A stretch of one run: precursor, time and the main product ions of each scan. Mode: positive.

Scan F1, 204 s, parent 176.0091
76.9989 = 37 | 77.9864 = 24 | 84.9419 = 33 | 85.9607 = 23 | 86.0039 = 183 | 86.9913 = 148 | 87.9986 = 48 | 95.0093 = 999 | 96.0033 = 62 | 98.1252 = 27 | 99.0017 = 26 | 100.9824 = 36 | 104.0135 = 501 | 105.0139 = 51 | 107.0003 = 63 | 109.9876 = 24 | 116.0063 = 309 | 122.1591 = 29 | 125.0111 = 126 | 140.0667 = 23 | 146.0064 = 83

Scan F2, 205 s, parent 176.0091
76.9982 = 29 | 77.9882 = 30 | 79.0215 = 43 | 86.0036 = 291 | 86.9929 = 61 | 95.0087 = 999 | 96.0002 = 106 | 97.0059 = 33 | 104.0136 = 500 | 116.0038 = 68 | 118.9932 = 21 | 125.0114 = 61

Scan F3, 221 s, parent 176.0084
76.9931 = 58 | 77.9876 = 55 | 86.0050 = 341 | 86.9895 = 96 | 87.9981 = 64 | 95.0080 = 999 | 95.0866 = 68 | 96.0003 = 89 | 96.9971 = 59 | 99.0028 = 58 | 104.0125 = 436 | 116.0062 = 240 | 116.9964 = 95 | 118.9467 = 37 | 119.9155 = 48 | 120.0044 = 84 | 125.0093 = 188 | 125.0367 = 40 | 125.1372 = 29 | 137.0104 = 79 | 146.0020 = 52 | 152.9513 = 46

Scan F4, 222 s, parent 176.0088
76.9975 = 25 | 77.9867 = 32 | 78.9629 = 29 | 86.0031 = 319 | 86.8821 = 38 | 86.9927 = 81 | 95.0082 = 999 | 95.0439 = 44 | 95.9943 = 46 | 100.9847 = 51 | 104.0132 = 410 | 105.9310 = 22 | 116.0054 = 225 | 121.9667 = 39 | 125.0096 = 28 | 146.0090 = 54

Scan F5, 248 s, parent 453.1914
275.0725 = 98 | 293.1122 = 110 | 303.0986 = 97 | 320.0754 = 111 | 320.0992 = 169 | 331.0933 = 126 | 333.0798 = 122 | 333.1079 = 236 | 361.1382 = 477 | 362.1443 = 111 | 363.1215 = 309 | 364.1285 = 108 | 375.1625 = 254 | 379.1508 = 999 | 380.1584 = 205 | 381.1295 = 278 | 382.1369 = 159 | 385.1404 = 162 | 393.1780 = 93 | 403.1523 = 385 | 404.1563 = 139 | 421.1610 = 401

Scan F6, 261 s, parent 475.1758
95.0893 = 152 | 105.0377 = 117 | 312.1158 = 159 | 327.1001 = 111 | 330.0888 = 136 | 340.1022 = 143 | 341.1162 = 116 | 353.1157 = 116 | 369.1497 = 152 | 371.1196 = 191 | 373.0991 = 113 | 373.1432 = 176 | 396.1343 = 125 | 397.1461 = 567 | 399.1243 = 297 | 415.1573 = 999 | 416.1614 = 198 | 439.1522 = 805 | 440.1576 = 141 | 457.1631 = 716 | 458.1595 = 262 | 475.1762 = 245

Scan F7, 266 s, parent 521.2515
189.0558 = 59 | 253.0486 = 72 | 262.0991 = 61 | 263.0733 = 77 | 277.0884 = 119 | 279.0627 = 125 | 291.0657 = 111 | 291.1028 = 121 | 292.1031 = 87 | 305.1137 = 184 | 333.1118 = 907 | 334.1071 = 175 | 347.1104 = 66 | 347.1379 = 76 | 351.0616 = 68 | 351.1226 = 999 | 352.1308 = 140 | 414.1410 = 59 | 453.2083 = 61 | 471.2177 = 88 | 489.2270 = 70 | 521.2559 = 319

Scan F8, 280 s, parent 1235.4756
427.1523 = 999 | 428.1558 = 246 | 429.1569 = 25 | 445.1625 = 241 | 446.1656 = 56

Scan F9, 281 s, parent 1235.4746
427.1517 = 999 | 428.1554 = 257 | 429.1580 = 26 | 445.1626 = 228 | 446.1657 = 59

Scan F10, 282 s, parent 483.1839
289.1231 = 27 | 303.0998 = 33 | 305.0786 = 22 | 305.1152 = 23 | 317.1176 = 89 | 321.1113 = 28 | 331.1301 = 21 | 331.1674 = 23 | 333.1129 = 41 | 343.0955 = 65 | 344.0952 = 21 | 345.1115 = 75 | 345.1489 = 113 | 346.1526 = 29 | 359.1628 = 71 | 387.1592 = 544 | 388.1628 = 108 | 405.1696 = 999 | 406.1728 = 179

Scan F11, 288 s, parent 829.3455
79.0222 = 128 | 105.0331 = 999 | 106.0367 = 61 | 143.0869 = 97 | 145.0634 = 71 | 171.0826 = 86 | 173.0960 = 57 | 189.0895 = 51 | 201.1257 = 100 | 211.1153 = 55 | 217.1237 = 109 | 219.1347 = 84 | 229.1210 = 368 | 230.1245 = 81 | 247.1344 = 205 | 271.1343 = 60 | 289.1385 = 55 | 349.1579 = 84 | 367.1761 = 85 | 411.1786 = 61 | 427.1420 = 81 | 471.1996 = 115

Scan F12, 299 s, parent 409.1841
72.0828 = 40 | 85.1010 = 22 | 89.0232 = 31 | 89.0454 = 21 | 116.0538 = 451 | 119.0497 = 27 | 128.1456 = 77 | 129.1491 = 34 | 130.0698 = 30 | 131.0709 = 49 | 148.0228 = 24 | 172.1154 = 999 | 204.0868 = 727 | 205.0873 = 59 | 215.2515 = 25 | 270.3302 = 28

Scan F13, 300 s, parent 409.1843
72.0750 = 56 | 86.0940 = 26 | 89.0444 = 28 | 91.9614 = 24 | 105.0315 = 32 | 108.9633 = 27 | 116.0518 = 539 | 128.1455 = 133 | 130.0646 = 33 | 151.1641 = 29 | 172.1147 = 999 | 173.1196 = 73 | 204.0867 = 566 | 205.0875 = 42

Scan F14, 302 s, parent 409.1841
86.0908 = 73 | 88.0213 = 57 | 116.0529 = 999 | 128.1388 = 76 | 133.0003 = 43 | 148.0221 = 57 | 172.0085 = 35 | 172.1148 = 929 | 173.0138 = 36 | 173.0487 = 51 | 173.1161 = 52 | 182.0984 = 27 | 204.0876 = 445 | 346.3046 = 69

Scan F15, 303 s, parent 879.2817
116.0522 = 293 | 128.1442 = 26 | 172.1141 = 428 | 173.1179 = 23 | 286.0350 = 101 | 288.0280 = 20 | 471.1056 = 999 | 472.1090 = 134 | 473.1046 = 223

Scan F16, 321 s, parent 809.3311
267.0685 = 44 | 317.1145 = 85 | 319.1030 = 50 | 321.1136 = 96 | 333.1090 = 83 | 345.1128 = 48 | 345.1465 = 133 | 351.1161 = 64 | 359.1681 = 72 | 387.1593 = 534 | 388.1598 = 100 | 403.1434 = 36 | 405.1695 = 999 | 406.1764 = 157 | 459.2165 = 67 | 460.2260 = 37 | 471.2063 = 39 | 472.2190 = 48 | 669.2114 = 51 | 687.2281 = 38 | 724.2629 = 114 | 725.2726 = 110

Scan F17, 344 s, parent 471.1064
82.0637 = 35 | 98.0954 = 32 | 115.9636 = 55 | 116.0511 = 232 | 117.0581 = 37 | 124.9228 = 28 | 128.1430 = 87 | 153.9573 = 36 | 164.1047 = 38 | 172.1150 = 596 | 173.1155 = 62 | 208.0706 = 18 | 224.0536 = 28 | 259.2044 = 15 | 285.0239 = 27 | 286.0131 = 40 | 287.0343 = 19 | 329.1586 = 30 | 343.1115 = 23 | 407.3640 = 20 | 410.1355 = 110 | 471.1039 = 999

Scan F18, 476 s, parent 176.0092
76.9966 = 56 | 77.9859 = 25 | 86.0031 = 247 | 86.9931 = 63 | 95.0089 = 999 | 96.0009 = 96 | 104.0141 = 406 | 116.0054 = 243 | 116.9985 = 30 | 125.0095 = 72 | 146.0068 = 98

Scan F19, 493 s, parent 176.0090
76.9991 = 131 | 77.9857 = 56 | 78.9945 = 72 | 86.0034 = 71 | 86.9949 = 195 | 95.0083 = 999 | 95.9998 = 57 | 96.0128 = 66 | 97.0036 = 82 | 104.0136 = 609 | 107.9952 = 81 | 110.1357 = 21 | 113.0346 = 45 | 115.9557 = 50 | 116.0053 = 573 | 118.9945 = 52 | 125.0109 = 133 | 126.0113 = 55 | 146.0067 = 217

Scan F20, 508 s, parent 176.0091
70.9807 = 33 | 78.9931 = 103 | 86.0057 = 390 | 86.9940 = 336 | 90.0009 = 66 | 94.9016 = 67 | 95.0089 = 983 | 95.9995 = 150 | 97.0067 = 66 | 104.0154 = 999 | 116.0044 = 366 | 117.0001 = 39 | 117.8376 = 96 | 125.0096 = 275 | 137.0027 = 53 | 146.0051 = 67

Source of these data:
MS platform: Maxis II HD Bruker q-TOF
Run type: standard
Material: 4a,9,10a-trihydroxy-3-(2-hydroxyethyl)-1-methyl-3,4-dihydro-1H-benzo[g]isochromene-5,10-dione
Title: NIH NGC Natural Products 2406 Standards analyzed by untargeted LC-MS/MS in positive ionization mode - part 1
